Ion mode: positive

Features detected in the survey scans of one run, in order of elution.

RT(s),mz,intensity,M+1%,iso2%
409,560.380,4.7e3,37,-
409,226.157,3.1e3,-,-
409,502.375,5.0e3,32,-
409,463.303,4.1e3,-,-
410,421.228,2.6e3,41,-
410,419.277,5.7e3,22,-
410,428.335,3.1e3,-,-
410,458.347,3.0e3,-,-
410,375.250,6.0e3,23,-
410,279.096,8.0e3,-,-
410,151.035,4.0e3,-,-
411,516.355,3.8e3,-,-
411,452.313,8.4e3,20,-
411,788.617,3.4e3,-,-
412,360.362,1.5e4,23,-
412,787.601,2.7e3,-,-
412,266.935,2.6e3,-,-
413,430.385,9.7e3,22,-
413,482.325,1.4e4,21,-
413,167.011,9.9e3,-,-
413,217.107,5.4e3,-,-
413,483.324,3.2e3,-,-
413,504.307,3.1e3,-,-
413,472.359,2.9e3,-,-
413,369.123,2.5e3,-,-
413,341.305,9.9e3,20,-
413,260.641,2.7e3,-,-
414,330.245,4.7e3,-,-
414,115.963,5.4e3,-,-
414,383.279,2.7e3,-,-
415,104.107,7.8e3,-,-
415,281.662,5.6e3,-,-
415,125.084,5.3e3,-,-
415,546.353,5.3e3,26,-
415,357.141,2.7e3,29,-
415,272.936,4.2e3,-,-
415,376.318,7.0e3,25,-
416,229.142,3.4e3,-,-
416,239.966,6.6e3,-,-
416,472.366,3.1e3,-,-
416,433.254,2.5e3,-,-
417,354.280,2.7e3,-,-
417,450.292,4.0e3,19,-
417,813.683,2.5e3,-,-
418,312.362,7.3e3,24,-
418,217.104,5.8e3,-,-
418,273.917,4.2e3,-,-
418,272.936,4.0e3,-,-
418,297.240,4.5e3,-,-
418,82.015,2.6e3,-,-
418,309.204,1.0e4,18,-
418,400.378,8.9e3,24,-
418,282.903,3.2e3,-,-
419,337.104,4.0e3,-,-
420,644.492,3.4e3,33,-
420,285.241,1.0e4,17,-
420,441.188,7.3e3,22,-
420,387.206,7.1e3,18,-
421,101.951,9.8e3,-,-
421,338.344,9.2e3,-,-
421,231.908,6.7e3,-,-
421,77.039,3.1e3,-,-
421,566.276,7.7e3,-,-
421,480.404,5.1e3,31,-
421,448.288,4.3e3,-,-
421,472.361,3.4e3,-,-
422,538.244,7.1e3,29,39
422,518.255,4.4e3,27,-
422,600.467,4.2e3,-,-
422,229.143,3.4e3,-,-
422,588.256,2.9e3,-,-
422,477.227,1.1e4,-,-
422,269.643,6.8e3,-,-
422,310.310,5.9e3,-,-
422,461.265,5.0e3,-,-
422,501.296,3.4e3,63,-
422,500.245,2.6e3,-,-
422,302.616,2.6e3,-,-
422,258.130,3.3e3,-,-
422,273.163,3.1e3,-,-
423,522.319,8.8e3,51,-
423,631.326,5.1e3,29,-
423,556.443,4.6e3,33,-
423,562.327,1.1e4,29,-
423,487.280,9.4e3,-,-
423,323.638,8.1e3,33,-
423,332.631,3.5e3,-,-
423,546.593,3.2e3,-,-
423,614.335,2.6e3,33,-
423,290.665,1.2e4,28,-
423,524.785,1.1e4,-,-
423,506.359,9.3e3,26,-
423,543.344,6.7e3,62,-
423,592.346,4.7e3,38,24
423,626.304,4.2e3,29,27
423,315.651,3.6e3,37,-
423,294.188,3.0e3,53,-
423,530.378,2.8e3,-,-
423,324.138,2.7e3,46,-
424,625.312,6.5e3,-,-
424,332.625,3.7e3,39,-
424,370.367,3.3e3,28,-
424,735.416,7.4e3,39,-
424,336.325,2.8e3,-,-
424,311.161,2.6e3,44,-
424,376.319,1.3e4,21,-
424,512.418,5.7e3,29,-
424,399.764,2.7e3,-,-
425,516.389,3.0e3,-,-
425,468.389,4.4e3,-,-
425,238.943,2.7e3,-,-
426,239.966,4.9e3,-,-
426,473.344,3.5e3,-,-
426,229.139,3.3e3,-,-
426,272.936,3.1e3,-,-
426,429.318,4.4e3,-,-
427,429.324,4.1e3,30,-
427,229.142,3.7e3,-,-
427,232.890,3.1e3,-,-
427,280.263,3.6e3,-,-
427,225.911,7.5e3,-,-
427,297.240,5.1e3,20,-
427,385.292,4.6e3,-,-
427,399.769,3.8e3,-,-
428,341.266,7.1e3,-,-
428,508.339,8.5e3,25,-
428,398.763,2.7e3,-,-
428,239.969,4.5e3,-,-
428,403.282,4.1e3,22,-
429,413.221,1.5e4,24,-
429,425.266,1.1e4,-,-
429,351.251,5.2e3,20,-
429,311.257,1.2e4,20,-
429,184.111,9.1e3,25,-
429,329.269,8.3e3,18,-
429,237.219,8.0e3,-,-
429,219.210,3.2e3,-,-
429,430.210,2.7e3,-,-
430,117.959,2.6e3,-,-
430,266.935,2.6e3,-,-
431,125.082,5.9e3,-,-
431,437.195,4.0e3,-,-
431,371.766,4.2e3,-,-
431,273.917,4.1e3,-,-
431,124.958,2.7e3,-,-
432,239.966,4.5e3,-,-
432,217.104,6.5e3,-,-
432,100.957,5.7e3,-,-
432,341.305,2.9e3,28,-
432,412.777,2.5e3,-,-
433,341.179,3.8e3,22,-
433,526.314,1.1e4,23,-
433,303.231,6.4e3,19,-
433,548.295,2.8e3,-,-
433,606.555,2.7e3,-,-
433,735.416,8.6e3,40,9
433,461.234,3.8e3,-,-
433,522.248,3.6e3,29,45
434,252.643,9.9e3,29,-
434,466.549,9.6e3,-,-
434,504.278,8.4e3,23,-
434,294.317,4.6e3,23,-
434,263.237,3.1e3,-,-
434,550.281,2.7e3,38,-
434,751.404,3.1e3,-,-
435,733.400,3.4e3,41,-
435,401.264,7.1e3,23,-
435,508.376,6.4e3,28,-
435,388.392,6.2e3,30,-
435,379.284,5.6e3,-,-
435,374.302,1.4e4,20,-
435,510.392,9.4e3,29,10
435,209.120,3.2e3,-,-
435,352.320,2.7e3,-,-
436,166.104,3.0e3,-,-
436,560.412,2.5e3,-,-
436,201.975,3.4e3,-,-
436,445.121,2.6e3,37,-
437,371.264,9.6e3,-,-
437,229.139,4.0e3,-,-
437,317.180,7.5e3,-,-
438,437.188,3.5e3,-,-
438,482.416,8.0e3,29,-
438,751.411,7.9e3,-,-
439,492.346,6.5e3,-,-
439,560.418,2.5e3,-,-
439,217.107,5.8e3,-,-
440,423.259,4.8e3,40,-
440,189.129,4.1e3,29,-
440,606.549,2.7e3,-,-
440,355.283,1.4e4,27,-
440,245.227,1.3e4,-,-
440,319.195,6.5e3,23,-
440,456.226,4.5e3,23,-
440,166.107,3.2e3,-,-
440,206.105,2.8e3,27,-
440,393.229,3.1e3,-,-
441,340.393,5.4e3,-,-
441,450.298,4.2e3,-,-
441,833.588,2.6e3,-,-
